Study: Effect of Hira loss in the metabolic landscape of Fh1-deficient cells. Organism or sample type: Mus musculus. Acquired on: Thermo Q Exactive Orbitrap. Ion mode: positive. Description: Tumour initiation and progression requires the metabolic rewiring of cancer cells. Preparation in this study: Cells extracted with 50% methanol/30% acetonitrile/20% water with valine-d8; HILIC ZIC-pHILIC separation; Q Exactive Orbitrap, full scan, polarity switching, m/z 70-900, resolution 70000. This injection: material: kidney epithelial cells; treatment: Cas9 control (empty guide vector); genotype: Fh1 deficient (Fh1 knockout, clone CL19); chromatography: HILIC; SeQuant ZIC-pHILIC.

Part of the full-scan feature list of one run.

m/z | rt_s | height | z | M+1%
114.091 | 312 | 1.3e6 | - | -
486.280 | 312 | 4.3e5 | - | -
112.050 | 313 | 4.4e5 | - | -
90.091 | 315 | 1.8e6 | - | -
213.094 | 315 | 9.5e5 | - | -
72.081 | 316 | 1.4e6 | - | -
126.074 | 316 | 2.7e5 | - | -
148.097 | 319 | 1.7e6 | 1 | 8
98.984 | 319 | 4.6e5 | - | -
204.087 | 319 | 3.2e5 | - | -
359.184 | 320 | 2.9e5 | - | -
169.097 | 320 | 2.8e5 | - | -
137.115 | 320 | 2.1e5 | - | -
261.144 | 320 | 1.9e5 | - | -
227.114 | 321 | 4.0e5 | - | -
212.077 | 321 | 3.5e5 | - | -
118.080 | 321 | 2.4e5 | - | -
299.160 | 321 | 2.0e5 | - | -
79.021 | 322 | 2.3e6 | - | -
138.066 | 322 | 3.7e5 | - | -
212.128 | 322 | 1.9e5 | - | -
88.076 | 323 | 1.6e6 | - | -
240.123 | 323 | 2.0e5 | - | -
166.107 | 325 | 9.9e5 | - | -
331.201 | 325 | 3.2e5 | - | -
127.086 | 326 | 3.1e5 | - | -
249.123 | 327 | 2.1e5 | - | -
242.158 | 327 | 2.0e5 | - | -
130.159 | 328 | 1.3e6 | 1 | 10
205.037 | 328 | 2.0e5 | - | -
421.232 | 328 | 2.0e5 | - | -
212.087 | 329 | 1.7e6 | - | -
203.139 | 329 | 3.1e5 | - | -
330.177 | 329 | 2.0e5 | - | -
212.078 | 330 | 4.5e5 | - | -
388.196 | 330 | 4.4e5 | - | -
98.983 | 330 | 4.0e5 | - | -
249.185 | 330 | 2.3e5 | - | -
788.613 | 330 | 2.3e5 | - | -
225.123 | 330 | 2.2e5 | - | -
